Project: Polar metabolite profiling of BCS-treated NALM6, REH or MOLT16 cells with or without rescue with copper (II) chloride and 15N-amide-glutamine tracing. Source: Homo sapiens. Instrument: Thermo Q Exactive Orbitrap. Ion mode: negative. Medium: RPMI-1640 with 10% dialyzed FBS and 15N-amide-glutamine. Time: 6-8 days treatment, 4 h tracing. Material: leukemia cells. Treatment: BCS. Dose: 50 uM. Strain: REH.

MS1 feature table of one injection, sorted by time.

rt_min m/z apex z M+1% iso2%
8.09 177.042 1.9e5 - - -
8.09 151.998 1.8e5 - - -
8.09 222.063 1.6e5 - - -
8.14 373.070 2.3e6 1 15 -
8.14 367.069 1.5e6 1 9 -
8.14 276.041 1.1e6 - - -
8.14 290.057 1.1e6 - - -
8.14 138.003 1.1e6 - - -
8.14 124.000 1.1e6 - - -
8.14 380.065 9.6e5 - - -
8.14 229.960 8.1e5 - - -
8.14 353.054 7.5e5 - - -
8.14 263.059 7.4e5 - - -
8.14 351.012 7.1e5 - - -
8.14 247.064 6.8e5 - - -
8.14 402.992 6.6e5 - - -
8.14 189.022 5.8e5 - - -
8.14 446.991 5.4e5 - - -
8.14 233.048 5.4e5 - - -
8.14 353.090 4.6e5 - - -
8.14 455.041 4.5e5 - - -
8.14 365.043 4.1e5 - - -
8.14 249.043 4.0e5 - - -
8.14 275.022 3.9e5 - - -
8.14 376.051 3.9e5 - - -
8.14 231.033 3.8e5 - - -
8.14 319.049 3.7e5 - - -
8.14 403.556 3.7e5 - - -
8.14 123.058 3.5e5 - - -
8.14 332.044 3.5e5 - - -
8.14 397.008 3.4e5 - - -
8.14 83.763 3.3e5 - - -
8.14 351.038 3.1e5 - - -
8.14 538.011 3.0e5 - - -
8.14 153.068 3.0e5 - - -
8.14 476.073 2.7e5 - - -
8.14 121.042 2.6e5 - - -
8.14 247.027 2.5e5 - - -
8.14 231.052 2.3e5 - - -
8.14 202.037 2.2e5 - - -
8.14 154.982 2.2e5 - - -
8.14 401.066 2.1e5 - - -
8.14 563.949 2.1e5 - - -
8.14 808.120 2.0e5 - - -
8.14 261.043 1.8e5 - - -
8.14 151.982 1.7e5 - - -
8.16 369.014 1.8e6 1 14 -
8.16 353.009 7.8e5 - - -
8.16 372.073 4.4e5 - - -
8.16 286.105 1.6e5 - - -
8.17 259.985 1.9e6 - - -
8.17 336.062 1.6e6 - - -
8.17 195.052 1.0e6 - - -
8.17 365.054 8.3e5 - - -
8.17 320.063 7.0e5 1 25 -
8.17 255.234 4.7e5 - - -
8.17 173.083 3.6e5 - - -
8.17 160.993 3.2e5 - - -
8.17 393.079 3.2e5 - - -
8.17 246.062 3.0e5 - - -
8.17 349.014 3.0e5 - - -
8.17 302.052 2.5e5 - - -
8.17 293.176 2.4e5 - - -
8.17 157.063 2.4e5 - - -
8.17 283.265 2.3e5 - - -
8.17 219.052 2.2e5 - - -
8.17 185.970 2.0e5 - - -
8.17 292.068 1.9e5 - - -
8.17 352.058 1.7e5 - - -
8.17 345.075 1.6e5 - - -
8.17 228.997 1.6e5 - - -
8.19 105.020 2.4e6 - - -
8.19 87.009 1.8e6 - - -
8.19 355.053 1.6e6 1 13 -
8.19 365.084 1.2e6 1 15 -
8.19 163.033 7.1e5 - - -
8.19 341.975 3.4e5 - - -
8.19 354.068 3.3e5 - - -
8.19 245.972 2.6e5 - - -
8.19 111.022 1.6e5 - - -
8.19 304.115 1.6e5 - - -
8.24 259.985 1.0e6 - - -
8.24 80.965 1.5e6 - - -
8.24 83.025 4.0e5 - - -
8.24 129.032 3.6e5 - - -
8.24 85.005 2.4e5 - - -
8.27 163.019 5.4e5 - - -
8.27 96.970 3.8e5 - - -
8.27 100.041 3.5e5 - - -
8.29 260.993 6.4e5 1 13 -
8.31 258.985 1.6e6 - - -
8.31 273.977 2.4e5 - - -
8.31 307.067 1.7e5 - - -
8.34 89.025 2.0e6 - - -
8.34 133.016 2.0e6 - - -
8.34 261.062 2.0e6 - - -
8.34 259.985 1.8e6 - - -
8.34 138.987 1.8e6 - - -
8.34 355.053 1.6e6 - - -
8.34 117.021 1.6e6 - - -
